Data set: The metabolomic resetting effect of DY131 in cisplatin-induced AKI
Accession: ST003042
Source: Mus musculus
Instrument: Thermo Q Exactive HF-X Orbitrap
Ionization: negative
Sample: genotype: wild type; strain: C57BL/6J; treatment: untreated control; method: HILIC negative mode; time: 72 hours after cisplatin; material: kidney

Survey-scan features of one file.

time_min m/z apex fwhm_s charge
0.62 776.496 6.7e6 3 -
0.62 769.500 6.0e6 3 1
0.62 771.515 5.4e6 4 1
0.62 793.500 5.3e6 3 -
0.62 277.216 5.1e6 4 -
0.62 227.201 4.9e6 3 -
0.62 307.264 4.2e6 3 -
0.62 721.502 3.9e6 3 1
0.62 331.263 3.4e6 4 -
0.62 269.248 2.5e6 4 -
0.62 249.007 1.6e6 4 -
0.62 797.532 1.6e6 3 -
0.62 358.240 1.3e6 5 -
0.62 293.175 7.4e5 5 -
0.62 491.152 5.1e5 3 -
0.62 355.263 5.0e5 4 -
0.62 200.885 4.3e5 6 -
0.64 303.232 6.7e7 4 1
0.64 301.217 7.4e6 4 -
0.64 309.280 3.3e6 4 -
0.64 199.169 1.0e6 5 -
0.65 254.981 1.3e7 4 -
0.65 864.573 6.3e6 4 -
0.65 850.595 3.9e6 4 1
0.65 788.521 1.3e6 4 1
0.65 790.537 9.2e5 4 -
0.65 892.608 7.9e5 4 1
0.65 175.024 6.0e5 5 -
0.65 876.610 5.0e5 3 -
0.65 890.587 4.2e5 3 -
0.65 869.609 3.9e5 4 -
0.67 840.576 2.1e6 4 -
0.67 762.507 1.5e6 7 1
0.67 764.523 1.5e6 4 -
0.67 766.536 1.4e6 4 -
0.67 204.980 5.6e5 5 -
0.70 220.975 6.4e5 3 -
0.73 866.508 7.4e5 4 1
0.74 279.233 3.4e7 5 -
0.74 327.232 2.2e7 4 -
0.74 263.023 1.1e6 5 -
0.74 285.270 3.0e5 4 -
0.74 483.116 2.7e5 8 -
0.74 127.947 2.5e5 3 -
0.76 277.216 2.1e6 4 1
0.76 269.248 8.4e5 5 -
0.76 819.517 7.5e5 3 -
0.76 267.233 2.7e5 4 -
0.77 255.232 6.8e7 5 1
0.77 253.217 4.6e6 5 1
0.77 251.201 7.4e5 4 -
0.77 351.220 4.2e5 5 -
0.77 237.185 2.9e5 5 -
0.77 373.259 2.9e5 5 -
0.77 112.050 2.4e5 14 -
0.79 227.201 4.7e6 4 1
0.79 135.944 2.8e6 14 -
0.79 95.951 1.6e6 9 -
0.79 112.954 1.5e6 13 -
0.79 137.939 1.2e6 18 -
0.79 241.217 8.6e5 5 -
0.79 225.185 5.3e5 5 -
0.79 102.018 3.0e5 5 -
0.80 776.496 2.6e6 3 1
0.80 778.511 1.0e6 3 -
0.80 223.170 5.2e5 4 -
0.80 116.927 5.0e5 32 -
0.82 199.169 1.9e6 4 -
0.82 197.154 4.1e5 5 -
0.82 152.985 3.1e5 4 -
0.83 177.039 2.4e6 4 -
0.83 148.039 8.3e5 13 -
0.83 129.055 4.8e5 9 -
0.83 127.998 3.9e5 5 -
0.83 146.023 2.9e5 16 -
0.85 171.138 6.6e5 4 1
0.85 222.991 2.4e5 4 -
0.86 141.016 5.4e5 16 -
0.88 83.024 2.5e5 38 -
0.89 157.122 1.5e6 6 -
0.89 816.577 7.7e5 17 -
0.89 129.018 7.1e5 4 -
0.91 205.034 1.8e6 6 1
0.91 114.018 3.5e5 5 -
0.91 265.056 2.9e5 5 -
0.94 101.023 3.7e5 36 -
0.95 106.040 1.3e6 12 1
0.95 158.201 4.6e5 7 -
0.95 817.580 4.1e5 17 -
0.95 167.001 3.3e5 5 -
0.97 143.107 1.5e6 5 -
0.97 140.985 1.4e6 10 -
0.98 358.241 3.8e5 4 -
0.98 483.115 3.5e5 8 1
0.98 797.535 2.6e5 4 -
1.00 80.916 1.6e7 5 -
1.00 78.918 1.3e7 5 -
1.00 241.072 4.9e6 5 1
1.00 129.055 1.1e6 7 -
1.00 783.517 3.7e5 7 1
1.00 293.175 3.2e5 5 -
1.00 627.500 2.5e5 4 -
1.01 121.039 3.6e6 5 1
1.01 773.531 2.8e6 4 1
1.01 770.512 7.9e5 9 -
1.01 771.515 7.1e5 5 -
1.01 181.061 5.9e5 5 -
1.01 244.137 4.2e5 7 1
1.03 747.519 8.2e6 4 1
1.03 745.500 1.7e6 4 -
1.03 772.528 1.6e6 8 -
1.03 876.609 3.2e5 26 1
1.03 309.170 2.5e5 8 -
1.04 342.247 6.2e5 7 1
1.04 145.013 5.8e5 18 -
1.06 850.594 2.1e6 21 1
1.06 210.007 6.4e5 6 -
1.06 892.608 4.3e5 23 1
1.06 868.605 4.2e5 22 1
1.06 721.502 4.1e5 6 -
1.06 209.066 3.1e5 4 -
1.06 890.593 2.6e5 9 1
1.09 864.572 2.8e6 51 1
1.10 124.970 5.1e5 19 -
1.10 243.044 3.9e5 14 -
1.10 867.591 2.4e5 51 -
1.15 207.050 4.1e5 6 -
1.15 223.081 2.7e5 5 -
1.16 220.917 3.4e5 17 -
1.16 222.914 3.3e5 16 -
1.16 145.049 2.7e5 5 -
1.18 125.034 9.5e5 4 -
1.19 109.039 1.1e6 31 -
1.19 115.075 9.1e5 7 -
1.21 244.046 8.0e5 6 1
1.22 117.018 1.0e6 13 -
1.22 189.003 5.4e5 11 -
1.24 111.008 3.1e5 16 -
1.25 122.975 1.2e7 53 1
1.25 147.029 3.6e5 7 -
1.27 171.102 4.3e5 10 1
1.28 151.050 2.9e5 5 -
1.31 368.991 3.7e6 9 1
1.31 372.985 9.9e5 8 -
1.34 88.003 5.0e5 71 -
1.34 196.010 2.7e5 10 -
1.36 420.998 4.3e5 5 -
1.36 422.994 4.0e5 5 -
1.37 111.019 8.7e7 6 1
1.37 916.580 3.7e5 5 1
1.37 902.604 3.2e5 5 1
1.43 852.602 2.6e5 33 -
1.43 163.017 2.6e5 9 -
1.48 194.049 2.6e5 12 -
1.51 248.078 6.0e5 9 -
1.52 134.046 3.5e6 10 1
1.52 308.099 4.0e5 9 -
1.52 142.013 3.7e5 9 -
1.52 149.060 3.3e5 6 -
1.54 301.103 4.9e5 9 -
1.54 356.103 4.7e5 10 1
1.54 296.081 2.7e5 10 -
1.57 241.082 1.7e6 9 1
1.60 206.012 9.5e5 13 -
1.61 766.539 2.5e6 9 1
1.61 135.970 2.0e6 119 -
1.61 738.508 1.7e6 9 1
1.61 788.521 1.6e6 8 1
1.61 129.018 1.6e6 66 -
1.61 746.512 1.4e6 9 -
1.61 790.539 8.6e5 9 1
1.61 142.997 7.7e5 9 -
1.61 173.008 7.2e5 17 -
1.61 555.273 6.5e5 46 -
1.61 748.525 5.6e5 9 1
1.61 101.023 5.3e5 19 -
1.61 233.029 4.9e5 40 1
1.61 145.013 3.5e5 25 -
1.61 283.264 2.8e5 9 -
1.63 764.523 2.1e6 9 1
1.63 762.507 2.0e6 9 1
1.63 722.512 1.1e6 9 1
1.63 774.543 5.3e5 8 -
1.63 175.983 4.5e5 49 -
1.63 786.507 4.4e5 8 -
1.63 149.044 3.2e5 7 -
1.63 750.542 2.7e5 8 -
1.64 113.023 2.1e6 18 -
1.64 177.039 6.5e5 21 -
1.64 131.034 5.8e5 21 -
1.64 85.028 4.5e5 24 -
1.64 237.061 2.7e5 16 -
1.67 151.060 6.3e5 8 -
1.69 103.002 1.1e6 10 -
1.69 75.007 3.4e5 12 -
1.71 157.086 3.3e5 5 -
1.87 227.067 1.3e6 8 1
1.87 287.088 4.1e5 9 1
1.89 116.927 3.5e5 18 -
1.89 164.020 2.5e5 74 -
1.96 242.175 2.8e5 7 1
1.98 205.028 2.7e6 35 1
1.98 844.608 3.4e5 48 -
2.02 121.028 1.3e6 15 -
2.05 239.016 5.7e5 11 -
2.18 140.009 1.4e6 9 -
2.18 112.014 3.5e5 17 -
2.18 172.035 3.1e5 10 -
2.19 97.003 4.6e5 10 -
2.19 183.015 3.8e5 12 -
2.22 137.985 5.6e6 16 1
2.27 102.018 4.9e5 41 -
2.28 87.007 2.3e7 15 1
2.30 816.577 1.3e6 39 1
2.31 188.019 3.3e5 19 -
2.36 190.035 5.3e5 42 -
2.36 131.070 4.5e5 16 -
2.37 818.591 6.8e5 36 1
2.37 177.039 5.5e5 23 1
2.39 99.007 7.3e5 40 -
2.39 159.029 3.2e5 42 -
2.45 117.018 5.4e5 25 -
2.48 792.577 9.2e5 25 1
2.55 301.092 1.3e6 7 1
2.55 361.113 9.7e5 7 1
2.55 141.016 9.1e5 54 -
2.55 180.999 5.2e5 41 -
2.57 300.039 1.2e6 11 -
2.58 197.031 1.3e7 7 1
2.58 165.004 5.3e5 7 -
2.58 154.025 3.4e5 7 -
2.60 119.034 1.4e6 98 -
2.60 185.021 2.9e5 9 -
2.60 88.003 2.7e5 25 -
2.60 85.028 2.6e5 19 -
2.61 149.044 3.7e6 10 1
2.61 209.066 2.5e6 10 1
2.61 89.023 1.5e6 13 -
2.61 113.023 9.7e5 13 -
2.63 94.980 1.3e6 10 -
2.63 131.034 8.5e5 11 -
2.64 124.990 3.2e7 7 1
2.64 79.956 4.6e5 10 -
2.64 137.939 4.4e5 25 -
2.64 106.980 3.0e5 6 -
2.66 874.593 8.4e5 7 1
2.69 555.273 2.3e6 9 1
2.71 772.528 4.8e6 6 1
2.71 876.609 1.0e6 7 1
2.71 848.581 2.9e5 10 1
2.72 770.513 2.2e6 5 1
2.72 890.592 6.0e5 6 1
2.72 824.582 3.2e5 5 1
2.73 746.512 4.3e6 5 1
2.73 892.608 1.4e6 6 1
2.73 750.541 6.9e5 7 1
2.75 117.055 3.2e6 13 1
2.75 888.577 3.9e5 6 -
2.76 850.594 5.4e6 7 1
2.76 722.512 3.2e6 4 1
2.76 868.605 1.1e6 7 1
2.76 509.289 3.8e5 10 1
2.78 864.572 9.7e6 5 1
2.79 788.521 4.2e6 4 1
2.79 840.577 4.1e6 4 1
2.79 790.539 2.2e6 5 1
2.79 826.594 2.7e5 7 1
2.81 766.539 8.1e6 5 1
2.81 764.523 6.2e6 5 1
2.81 786.506 8.9e5 5 -
2.81 507.271 7.5e5 9 1
2.81 822.565 3.4e5 5 1
2.82 762.507 5.7e6 5 1
2.84 842.587 1.8e6 5 1
2.84 844.608 1.7e6 5 1
2.85 738.508 7.1e6 4 1
2.85 736.492 7.9e5 4 -
2.87 816.577 6.8e6 5 1
2.87 818.591 3.0e6 5 1
2.87 814.558 3.2e5 4 -
2.88 742.538 8.1e5 5 1
2.88 982.579 3.2e5 5 1
2.90 790.560 5.0e5 4 1
2.90 1000.621 4.2e5 5 1
2.90 135.049 4.0e5 6 -
2.90 984.591 3.0e5 4 1
2.90 1002.637 2.5e5 6 1
2.91 792.577 4.2e6 5 1
2.91 328.078 2.2e6 6 -
2.91 714.506 9.5e5 4 1
2.91 361.124 3.4e5 5 -
2.91 378.116 3.2e5 5 -
2.93 243.062 1.0e8 6 1
2.93 303.083 7.5e6 6 1
2.93 110.024 7.2e6 5 -
2.93 200.056 3.3e6 5 -
2.93 152.034 2.1e6 5 -
2.93 140.034 1.7e6 5 -
2.93 976.623 8.2e5 5 1
2.93 122.023 8.2e5 6 -
2.93 331.077 5.6e5 6 -
2.93 82.029 5.5e5 6 -
2.93 958.576 3.1e5 4 1
2.93 182.045 3.0e5 5 -
2.93 94.029 2.7e5 7 -
2.94 487.130 6.7e6 4 1
2.94 111.019 6.7e6 7 1
2.94 306.057 2.9e6 5 -
2.94 153.029 4.4e5 5 -
2.94 124.039 2.9e5 7 -
2.96 217.002 1.8e6 9 1
2.96 201.024 5.6e5 10 -
2.96 325.065 3.9e5 5 -
2.96 211.108 3.6e5 18 -
2.96 555.273 3.5e5 5 -
2.97 723.478 3.1e5 5 2
2.99 279.039 1.6e7 7 1
3.00 192.958 3.1e5 5 -
3.02 768.531 5.0e5 7 1
3.03 483.272 4.8e5 4 -
3.03 162.022 3.8e5 10 -
3.05 326.110 1.5e6 7 -
3.05 337.122 5.7e5 5 -
3.05 178.017 3.0e5 13 -
3.05 112.050 2.9e5 9 -
3.06 92.024 4.3e6 7 -
3.06 266.089 7.4e5 7 -
3.08 135.030 1.6e8 7 1
3.08 171.007 1.6e7 6 1
3.08 192.989 3.1e5 4 -
3.09 226.996 1.7e6 15 -
3.09 226.012 8.0e5 11 -
3.09 329.085 7.2e5 7 -
3.09 112.954 2.7e5 8 -
3.11 302.066 1.0e8 6 1
3.11 166.017 2.7e6 12 1
3.11 198.113 5.7e5 6 -
3.11 228.028 3.7e5 9 -
3.11 840.531 2.7e5 9 -
3.12 152.001 9.4e6 9 1
3.12 213.016 4.1e6 8 -
3.12 92.927 1.7e6 13 -
3.12 148.862 3.6e5 12 -
3.12 253.092 2.8e5 4 -
3.12 107.035 2.5e5 8 -
3.14 134.046 1.9e7 23 -
3.14 229.047 7.4e6 5 1
3.14 170.023 2.0e6 12 -
3.14 146.866 1.3e6 13 -
3.14 94.924 1.3e6 13 -
3.14 215.013 1.3e6 10 -
3.14 144.869 1.1e6 12 -
3.14 142.997 8.0e5 15 -
3.14 108.901 6.4e5 13 -
3.14 110.898 4.4e5 13 -
3.14 208.985 4.1e5 14 -
3.15 355.139 4.8e5 4 -
3.15 130.888 4.0e5 9 -
3.15 128.891 3.8e5 12 -
3.17 193.978 2.9e5 4 -
3.18 140.975 5.6e5 4 -
3.18 385.222 4.8e5 4 -
3.18 87.971 2.8e5 4 -
3.20 173.985 1.2e6 4 -
3.20 196.027 9.5e5 6 -
3.20 129.996 5.1e5 11 -
3.21 221.029 1.0e6 5 -
3.21 236.092 5.6e5 4 -
3.21 321.094 4.2e5 5 -
3.21 381.049 2.5e5 4 -
3.23 222.026 5.3e6 5 1
3.23 117.018 8.4e5 6 -
3.23 186.112 7.9e5 5 1
3.23 329.190 4.9e5 5 -
3.23 237.090 3.0e5 5 -
3.24 135.970 8.8e5 26 -
3.24 149.995 3.4e5 32 -
3.24 192.958 3.2e5 5 -
3.24 184.097 2.8e5 5 -
3.26 737.537 7.1e5 7 1
3.26 735.521 3.6e5 8 1
3.26 266.089 2.5e5 9 -
3.27 208.027 1.7e6 15 -
3.27 326.110 5.6e5 8 -
3.27 177.039 2.5e5 17 -
3.29 181.036 5.2e5 5 -
3.29 371.207 2.5e5 4 -
3.30 98.023 4.2e7 15 1
3.30 217.002 1.9e6 20 1
3.30 155.000 9.1e5 20 -
3.30 592.364 5.9e5 5 2
3.30 800.590 4.3e5 5 1
3.30 687.543 2.4e5 7 -
3.32 761.581 2.1e6 6 1
3.32 87.007 1.1e6 18 -
3.32 759.566 1.1e6 6 1
3.32 202.107 1.1e6 5 -
3.32 245.012 1.0e6 5 -
3.32 244.154 3.6e5 4 -
3.32 276.072 2.6e5 9 -
